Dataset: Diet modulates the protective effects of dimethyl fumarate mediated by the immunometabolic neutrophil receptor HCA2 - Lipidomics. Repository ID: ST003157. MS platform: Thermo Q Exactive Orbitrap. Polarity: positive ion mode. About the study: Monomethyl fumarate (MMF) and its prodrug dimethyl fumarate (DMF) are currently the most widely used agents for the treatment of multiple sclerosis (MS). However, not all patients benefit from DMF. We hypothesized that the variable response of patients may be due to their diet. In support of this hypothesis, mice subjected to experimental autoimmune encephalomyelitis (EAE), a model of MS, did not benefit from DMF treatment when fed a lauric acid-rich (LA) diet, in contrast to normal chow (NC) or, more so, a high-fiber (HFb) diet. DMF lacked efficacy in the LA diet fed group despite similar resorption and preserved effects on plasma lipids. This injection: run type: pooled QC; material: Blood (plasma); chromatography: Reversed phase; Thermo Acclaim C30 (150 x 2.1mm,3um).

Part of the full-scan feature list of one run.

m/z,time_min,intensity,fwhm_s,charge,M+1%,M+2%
787.6016,7.58,1.3e5,20,-,-,-
826.5340,7.61,1.3e6,13,-,-,-
837.4950,7.61,3.8e5,22,1,60,-
1002.6931,7.61,3.1e5,22,2,121,-
824.5776,7.61,2.6e5,19,-,-,-
1024.7061,7.61,2.1e5,22,1,88,-
689.1479,7.61,1.9e5,14,-,-,-
895.5224,7.61,1.9e5,11,-,-,-
711.5398,7.63,4.0e6,13,1,42,12
721.5845,7.63,1.2e6,11,1,41,-
880.5822,7.63,8.0e5,12,1,43,25
914.5087,7.63,5.7e5,15,1,76,25
794.5096,7.63,5.6e5,20,1,56,31
809.6822,7.63,4.6e5,11,1,59,-
743.5678,7.63,4.1e5,11,1,52,-
519.3641,7.63,3.8e5,12,1,32,-
1227.7522,7.63,3.6e5,9,1,69,-
700.2320,7.63,2.7e5,10,-,-,-
831.6582,7.63,2.0e5,9,-,-,-
1118.4707,7.63,1.8e5,22,-,-,-
814.6035,7.63,1.8e5,16,-,-,-
652.4654,7.63,1.4e5,6,-,-,-
801.5816,7.63,1.4e5,14,-,-,-
792.5520,7.67,3.1e6,14,1,52,16
803.6014,7.67,8.9e5,14,1,49,18
814.5346,7.67,5.6e5,13,1,78,-
982.4950,7.67,4.9e5,12,1,60,-
514.4093,7.67,3.3e5,10,-,-,-
1249.7378,7.67,3.2e5,11,1,72,-
825.5856,7.67,3.1e5,13,-,-,-
701.2319,7.67,2.3e5,7,-,-,-
1558.0778,7.67,1.9e5,17,1,138,-
846.5211,7.70,3.7e6,17,1,51,15
844.5224,7.70,1.4e6,14,1,49,-
964.5235,7.70,1.4e6,13,1,56,17
1634.1103,7.70,9.0e5,12,1,102,52
806.6309,7.70,8.0e5,12,-,-,-
886.5074,7.70,7.9e5,13,1,62,-
549.4870,7.70,4.5e5,11,1,43,-
804.0416,7.70,4.1e5,19,-,-,-
1534.0784,7.70,3.9e5,12,1,87,65
836.4930,7.70,3.7e5,17,-,-,-
1050.4819,7.70,3.6e5,17,1,76,-
1195.5345,7.70,2.8e5,8,1,92,-
1182.3171,7.70,2.5e5,9,-,-,-
981.5138,7.70,2.4e5,10,-,-,-
719.4600,7.70,2.3e5,17,-,-,-
788.5198,7.70,2.3e5,12,1,66,-
1145.5198,7.70,2.2e5,16,-,-,-
1151.5714,7.70,2.0e5,8,-,-,-
1608.0927,7.70,1.8e5,14,-,-,-
835.5984,7.70,1.8e5,19,-,-,-
928.5261,7.70,1.5e5,14,-,-,-
597.4855,7.70,1.4e5,16,-,-,-
1245.7832,7.70,1.4e5,12,-,-,-
779.0333,7.70,1.1e5,12,-,-,-
913.5260,7.74,1.2e6,13,-,-,-
1584.0950,7.74,9.1e5,13,1,92,-
1032.5104,7.74,9.1e5,13,1,42,-
1562.1121,7.74,8.8e5,13,1,99,-
734.5750,7.74,6.8e5,10,1,60,-
829.0493,7.74,5.8e5,8,-,-,-
1100.4989,7.74,5.7e5,13,1,40,-
1612.1249,7.74,5.4e5,10,1,88,55
692.5213,7.74,5.2e5,17,1,61,-
865.6183,7.74,5.1e5,16,1,86,-
1206.8216,7.74,4.5e5,8,2,74,-
756.4957,7.74,4.4e5,22,-,-,-
572.5234,7.74,4.3e5,8,1,33,-
554.5124,7.74,4.2e5,10,1,35,-
910.5494,7.74,3.7e5,14,1,50,-
1512.0982,7.74,3.3e5,13,1,79,-
1168.4847,7.74,2.8e5,14,-,-,-
864.6181,7.74,2.7e5,13,-,-,-
954.4973,7.74,2.3e5,13,1,70,74
1173.5494,7.74,2.1e5,19,1,80,-
978.5379,7.74,1.9e5,14,-,-,-
1206.3198,7.74,1.9e5,10,-,-,-
818.0579,7.74,1.9e5,13,-,-,-
607.3886,7.74,1.8e5,8,-,-,-
862.4949,7.74,1.5e5,16,-,-,-
1123.5336,7.74,1.3e5,14,-,-,-
1049.5041,7.74,1.2e5,11,-,-,-
1132.4869,7.74,1.2e5,12,-,-,-
840.5488,7.78,3.7e5,13,-,-,-
640.5852,7.78,3.4e5,10,1,30,-
959.1669,7.78,3.4e5,22,2,76,-
980.6798,7.78,2.7e5,22,2,177,-
719.5681,7.84,3.1e6,10,1,45,-
818.5667,7.84,1.5e6,18,1,54,17
764.5569,7.84,1.1e6,15,1,54,11
741.5507,7.84,9.5e5,10,1,44,-
1039.4686,7.84,8.8e5,10,1,54,-
1784.0017,7.84,4.5e5,6,1,113,-
1688.0738,7.84,4.3e5,13,-,-,-
988.4741,7.84,3.0e5,11,-,-,-
1175.4447,7.84,2.7e5,15,-,-,-
775.5680,7.84,2.5e5,6,-,-,-
1638.0561,7.84,2.4e5,6,-,-,-
815.5992,7.84,2.3e5,22,-,-,-
639.4931,7.84,2.0e5,6,-,-,-
780.4774,7.84,1.9e5,6,-,-,-
1609.0981,7.84,1.9e5,19,-,-,-
1029.4391,7.84,1.9e5,6,-,-,-
1053.4858,7.84,1.8e5,6,-,-,-
313.2723,7.84,1.7e5,6,-,-,-
623.3846,7.84,1.6e5,12,-,-,-
839.6006,7.84,1.4e5,9,-,-,-
903.4948,7.87,3.6e6,10,1,48,16
803.5379,7.87,3.3e6,18,-,-,-
859.5304,7.87,2.4e6,13,1,53,18
971.4827,7.87,1.5e6,10,1,59,18
1740.0351,7.87,4.4e5,6,1,76,52
1107.4557,7.87,3.7e5,13,1,77,-
1762.0163,7.87,3.5e5,6,1,110,-
1661.0461,7.87,3.5e5,7,-,-,-
936.6520,7.87,2.8e5,24,2,122,-
961.4540,7.87,2.8e5,10,-,-,-
802.5927,7.87,2.7e5,34,-,-,-
1718.0548,7.87,2.2e5,8,-,-,-
1616.0777,7.87,2.1e5,8,-,-,-
1735.0746,7.87,1.9e5,12,1,126,-
1249.4978,7.87,1.6e5,11,-,-,-
724.6296,7.89,5.4e5,13,1,46,-
958.6646,7.89,3.5e5,24,1,73,-
1270.4785,7.89,2.6e5,6,-,-,-
746.6120,7.89,1.7e5,9,-,-,-
718.5367,7.92,1.2e6,16,1,45,15
1663.0686,7.92,7.1e5,13,1,105,58
1685.0531,7.92,6.6e5,12,1,100,75
738.5402,7.92,5.2e5,13,1,49,-
1641.0850,7.92,4.9e5,13,1,88,58
1087.6841,7.92,4.3e5,10,-,-,-
715.5739,7.92,2.7e5,13,1,57,-
817.0510,7.92,2.6e5,15,-,-,-
1065.7005,7.92,2.2e5,10,-,-,-
1194.8233,7.92,1.6e5,16,-,-,-
586.4367,7.95,3.8e6,11,1,36,9
782.6288,7.95,9.6e5,13,1,42,-
1195.3284,7.95,7.2e5,9,2,96,-
1610.1066,7.95,7.0e5,13,1,108,-
782.4715,7.95,6.5e5,12,1,41,-
1560.0943,7.95,5.7e5,13,1,92,-
1538.1101,7.95,4.9e5,13,1,96,51
1182.3227,7.95,3.1e5,9,2,124,-
1127.5699,7.95,2.7e5,12,-,-,-
474.3116,7.95,2.6e5,11,-,-,-
1207.8306,7.95,2.4e5,15,2,144,-
866.5204,7.95,2.2e5,15,-,-,-
790.5703,7.95,2.2e5,15,-,-,-
914.6372,7.95,2.1e5,25,-,-,-
916.5626,7.95,2.1e5,13,-,-,-
714.5042,7.95,1.7e5,25,-,-,-
624.3906,7.95,1.4e5,16,-,-,-
663.4527,7.95,1.4e5,79,-,-,-
1093.4879,7.95,1.2e5,17,-,-,-
902.5731,8.00,3.2e6,13,1,50,18
1586.1087,8.00,3.0e6,11,1,92,53
907.5290,8.00,2.1e6,13,1,60,18
878.5664,8.00,2.1e6,27,1,52,-
1564.1261,8.00,2.0e6,11,1,82,41
820.5231,8.00,1.9e6,13,1,50,-
940.5237,8.00,1.7e6,13,1,51,16
929.5097,8.00,1.3e6,13,1,56,-
886.5510,8.00,1.3e6,13,1,38,-
889.5260,8.00,1.3e6,13,1,50,16
885.5467,8.00,1.1e6,13,-,-,-
1008.5107,8.00,8.2e5,15,1,65,-
805.0515,8.00,8.0e5,13,1,30,-
862.5074,8.00,7.8e5,13,1,66,50
608.4189,8.00,7.7e5,11,1,49,-
841.6165,8.00,7.4e5,15,1,50,17
1689.0870,8.00,6.7e5,11,1,80,60
1711.0716,8.00,6.7e5,11,1,93,62
530.3742,8.00,6.6e5,11,1,29,-
997.4993,8.00,5.6e5,15,1,62,23
1076.5003,8.00,5.3e5,16,1,48,-
664.5270,8.00,5.1e5,15,-,-,-
1667.1023,8.00,4.2e5,11,1,99,-
1171.5307,8.00,3.8e5,13,1,74,-
946.5555,8.00,3.7e5,14,1,52,-
911.6138,8.00,3.5e5,11,1,76,-
1230.3253,8.00,3.3e5,12,-,-,-
794.0579,8.00,3.2e5,10,-,-,-
1149.5509,8.00,3.0e5,13,1,83,-
1639.0672,8.00,2.8e5,18,1,108,-
1065.4860,8.00,2.8e5,13,-,-,-
792.0419,8.00,2.4e5,11,-,-,-
957.5133,8.00,2.2e5,13,1,58,-
811.6005,8.00,2.2e5,14,-,-,-
1090.5133,8.00,2.1e5,13,-,-,-
1134.4617,8.00,2.0e5,17,-,-,-
1036.9105,8.00,1.9e5,12,-,-,-
986.5096,8.00,1.8e5,17,-,-,-
1022.5308,8.00,1.8e5,20,1,100,-
518.9590,8.00,1.6e5,12,2,67,-
536.1641,8.00,1.5e5,12,-,-,-
924.4999,8.00,1.5e5,9,-,-,-
1133.4717,8.00,1.5e5,12,-,-,-
631.4952,8.00,1.3e5,12,-,-,-
